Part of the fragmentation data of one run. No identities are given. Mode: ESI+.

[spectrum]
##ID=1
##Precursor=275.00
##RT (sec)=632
m/z	Abund
145.1008	100
107.0831	86
62.9794	66

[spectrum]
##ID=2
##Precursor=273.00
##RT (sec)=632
m/z	Abund
255.1545	100
151.0745	69
95.0882	33
81.0694	29
167.0867	24
123.0774	23
144.0375	22
255.1958	22
69.0693	4

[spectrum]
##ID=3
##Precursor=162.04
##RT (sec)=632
m/z	Abund
73.0277	100
116.0693	51
72.9377	13
70.0639	11
98.9578	11
72.0483	9
144.0636	8
144.0776	8
55.9355	7

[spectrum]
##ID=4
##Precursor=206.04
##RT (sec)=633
m/z	Abund
73.0269	100

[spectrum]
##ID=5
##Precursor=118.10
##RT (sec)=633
m/z	Abund
72.9366	100
58.0641	98
71.9282	32
55.9333	31
59.0718	22
89.9381	18
56.9417	12
76.9313	10
61.9278	5
100.9433	4
59.9305	3

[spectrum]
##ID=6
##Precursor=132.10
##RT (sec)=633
m/z	Abund
72.9349	100
90.9020	90
73.9380	40
71.9301	36
55.9344	35
113.9584	30
62.9292	24
89.9369	22
90.9380	18
62.9845	15
132.0969	11
103.9550	9

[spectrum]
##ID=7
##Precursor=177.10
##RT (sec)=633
m/z	Abund
149.0237	100
135.9279	84
121.0284	69
55.9336	57
94.9036	52
72.9371	48
65.0433	45
96.9628	37
59.9316	19
117.9329	14
71.9291	5
56.9402	5

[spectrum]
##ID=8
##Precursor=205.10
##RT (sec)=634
m/z	Abund
130.9241	100
121.0971	82
115.0559	67
187.1161	51
148.9314	46
91.0531	36

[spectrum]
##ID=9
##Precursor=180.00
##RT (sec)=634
m/z	Abund
120.9519	100

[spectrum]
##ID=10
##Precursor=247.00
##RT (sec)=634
m/z	Abund
229.1470	100
159.1025	50
83.0871	42
229.2401	40
202.0474	37
171.1010	34
131.0914	30
229.1599	30
125.1023	15
81.0692	12
133.1022	8
55.0506	5

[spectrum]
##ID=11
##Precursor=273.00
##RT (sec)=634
m/z	Abund
255.1562	100
151.0750	74
123.0791	47
81.0690	28
95.0897	23
169.0837	21
141.0941	15
255.1846	13
79.0582	11
105.0720	7
67.0515	5
93.0698	5

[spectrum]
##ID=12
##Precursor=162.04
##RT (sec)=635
m/z	Abund
73.0289	100
116.0678	53
70.0676	16

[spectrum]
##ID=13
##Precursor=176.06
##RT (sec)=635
m/z	Abund
55.9341	100

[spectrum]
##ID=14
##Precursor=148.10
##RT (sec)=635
m/z	Abund
132.0798	100

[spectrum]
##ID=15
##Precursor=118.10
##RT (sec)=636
m/z	Abund
58.0648	100
72.9373	76
71.9292	29
59.0734	28
55.9355	27
76.9357	5
89.9395	4

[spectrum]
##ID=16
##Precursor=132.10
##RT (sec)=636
m/z	Abund
71.9258	100
90.9009	52
62.9287	50
72.9364	46
55.9336	41
89.9455	26
73.9364	23
103.9552	18
90.9369	17
72.9315	8
56.9373	7
51.0219	6

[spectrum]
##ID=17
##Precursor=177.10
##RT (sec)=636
m/z	Abund
72.9388	100
149.0194	73
115.0537	42
177.0976	26

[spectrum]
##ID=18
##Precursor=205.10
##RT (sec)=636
m/z	Abund
149.0229	100
131.0891	35

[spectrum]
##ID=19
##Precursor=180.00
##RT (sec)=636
m/z	Abund
180.1756	100

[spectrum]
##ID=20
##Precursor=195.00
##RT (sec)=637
m/z	Abund
167.0671	100
79.0599	69
95.0467	38

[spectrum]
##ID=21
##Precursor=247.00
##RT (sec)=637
m/z	Abund
229.1416	100
171.1023	29
125.0970	12
131.0825	12
91.0560	5
189.1190	5
93.0679	3
55.0532	3

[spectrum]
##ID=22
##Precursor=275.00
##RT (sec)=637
m/z	Abund
257.1740	100
171.1010	59
125.0954	34
55.0550	25
97.1018	22
135.0847	14
81.0683	11
83.0864	8
91.0513	7
79.0517	6
107.0854	6
55.0188	5
143.1087	5
69.0685	4
221.1525	4
239.1667	3
230.1203	3

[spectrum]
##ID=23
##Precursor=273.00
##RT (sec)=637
m/z	Abund
255.1621	100
123.0839	42
151.0731	40
133.0990	35
81.0684	29
255.1739	26
151.1056	13
151.1160	13
67.0562	4

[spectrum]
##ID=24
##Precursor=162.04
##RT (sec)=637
m/z	Abund
73.0281	100
116.0740	58
144.0634	20
57.9337	13
70.0676	11

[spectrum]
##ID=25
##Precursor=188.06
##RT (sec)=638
m/z	Abund
146.8969	100

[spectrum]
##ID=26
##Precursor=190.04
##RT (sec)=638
m/z	Abund
148.8928	100

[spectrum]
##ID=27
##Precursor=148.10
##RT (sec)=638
m/z	Abund
148.1140	100

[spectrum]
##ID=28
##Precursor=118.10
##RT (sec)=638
m/z	Abund
58.0643	100
72.9361	74
71.9288	55
55.9349	34
59.0726	11
89.9377	10
76.9336	3

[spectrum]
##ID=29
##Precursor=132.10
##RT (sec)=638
m/z	Abund
72.9353	100
90.8997	60
71.9279	33
62.9282	22
56.9345	21
89.9411	20
73.9328	18
55.9383	16
114.9568	15

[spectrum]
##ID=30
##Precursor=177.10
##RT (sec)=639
m/z	Abund
149.0250	100
91.0560	8
55.9351	6

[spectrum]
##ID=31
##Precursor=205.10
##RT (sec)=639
m/z	Abund
146.0604	100
91.0493	53

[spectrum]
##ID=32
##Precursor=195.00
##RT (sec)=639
m/z	Abund
163.0787	100
136.0441	73
121.0274	52
177.0967	42
93.0693	30
77.0378	14

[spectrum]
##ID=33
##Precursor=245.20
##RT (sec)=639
m/z	Abund
156.9775	100
227.1790	94
227.0239	84

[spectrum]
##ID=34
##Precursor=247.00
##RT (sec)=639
m/z	Abund
229.1406	100
171.1020	29
229.0123	17
229.0852	13
124.0862	6

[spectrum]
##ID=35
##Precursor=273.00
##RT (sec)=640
m/z	Abund
123.0780	100

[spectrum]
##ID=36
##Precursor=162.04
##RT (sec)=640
m/z	Abund
73.0279	100
116.0684	59
57.9329	10

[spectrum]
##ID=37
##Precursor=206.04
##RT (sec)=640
m/z	Abund
73.0275	100

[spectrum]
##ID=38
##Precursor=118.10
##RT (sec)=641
m/z	Abund
58.0644	100
72.9373	56
59.0747	35
55.9347	27
89.9394	16
71.9296	14
59.9296	4

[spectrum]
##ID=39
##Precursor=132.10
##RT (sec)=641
m/z	Abund
72.9363	100
73.9373	79
71.9311	42
90.9362	29
103.9607	20
62.9290	20
89.9419	19
86.0937	9
90.8982	5

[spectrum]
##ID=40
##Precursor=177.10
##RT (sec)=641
m/z	Abund
153.0227	100
149.0208	84
139.0085	66
165.0226	46
121.0284	40
119.0156	35
72.9371	20
95.0179	19
135.0135	19
57.9347	18
56.9647	18
81.0018	18
173.0278	16
91.0541	15
138.9844	14
57.0686	12
65.0421	6
159.1115	5
69.0743	5
154.9266	5
132.9914	5
64.9676	3

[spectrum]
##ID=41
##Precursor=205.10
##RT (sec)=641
m/z	Abund
123.0817	100
145.1027	81
115.0489	48
117.0553	24

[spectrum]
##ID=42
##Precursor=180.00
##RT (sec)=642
m/z	Abund
180.0806	100

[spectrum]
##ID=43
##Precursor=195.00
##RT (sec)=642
m/z	Abund
167.0687	100
95.0507	34
79.0559	31
100.0129	26
91.0557	25
121.0620	19
163.0906	11
161.0958	11

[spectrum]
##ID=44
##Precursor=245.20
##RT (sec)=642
m/z	Abund
156.9789	100
199.0275	58
170.9785	47
158.9969	43
227.0143	35
227.0293	34
173.0046	30
57.9331	29
84.9575	27
209.0512	26
184.9875	25
227.1861	21
227.1981	21
227.0555	20
112.9874	19
153.0279	17
138.9661	16
124.9886	10
91.0524	9
153.0161	8
81.0670	6
143.0509	5
140.9852	5
138.9994	5
126.9937	5
94.0774	4

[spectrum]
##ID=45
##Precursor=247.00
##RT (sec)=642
m/z	Abund
229.1401	100
158.9716	99
229.1523	70
171.0989	52
229.0085	40
160.9878	25
97.0997	19
100.9624	7

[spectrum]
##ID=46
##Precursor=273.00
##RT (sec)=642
m/z	Abund
125.0971	100
151.1111	88
67.0519	73
109.0613	56
123.0801	40

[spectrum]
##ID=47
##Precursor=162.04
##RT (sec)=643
m/z	Abund
73.0292	100
116.0682	37
70.0677	14
72.0429	7
116.0837	6
57.9345	4

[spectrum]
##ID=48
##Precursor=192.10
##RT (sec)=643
m/z	Abund
178.9212	100

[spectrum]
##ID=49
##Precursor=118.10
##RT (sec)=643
m/z	Abund
58.0646	100
72.9359	65
89.9414	19
71.9282	18
59.0724	15
55.9340	14
76.9317	5
59.9250	4
56.0452	3

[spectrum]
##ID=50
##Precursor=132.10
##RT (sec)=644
m/z	Abund
72.9362	100
73.9368	66
103.9543	60
89.9382	59
62.9279	56
55.9355	49
62.9777	39
56.9343	29
72.9269	18
113.9613	15
90.9406	13
90.9022	7
61.9286	5

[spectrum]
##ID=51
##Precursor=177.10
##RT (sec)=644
m/z	Abund
139.0078	100
149.0261	92
153.0249	52
65.0362	39
149.0199	29
110.9759	23
55.9354	22
56.9643	18
69.0660	18
135.9273	17
59.0511	17
66.9871	16
91.0529	14
148.0806	12
140.9993	11
135.0118	11
80.9970	11
119.0175	10
157.0690	9
153.0197	9
55.0542	7
165.0215	6
131.0823	6
96.9578	5
72.9358	4

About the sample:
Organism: Mus musculus
Mass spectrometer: ABI Sciex 5600 TripleTOF
Treatment: none (chow diet)
Genotype: Ahr heterozygous (Ahr+/-)
Material: serum
Run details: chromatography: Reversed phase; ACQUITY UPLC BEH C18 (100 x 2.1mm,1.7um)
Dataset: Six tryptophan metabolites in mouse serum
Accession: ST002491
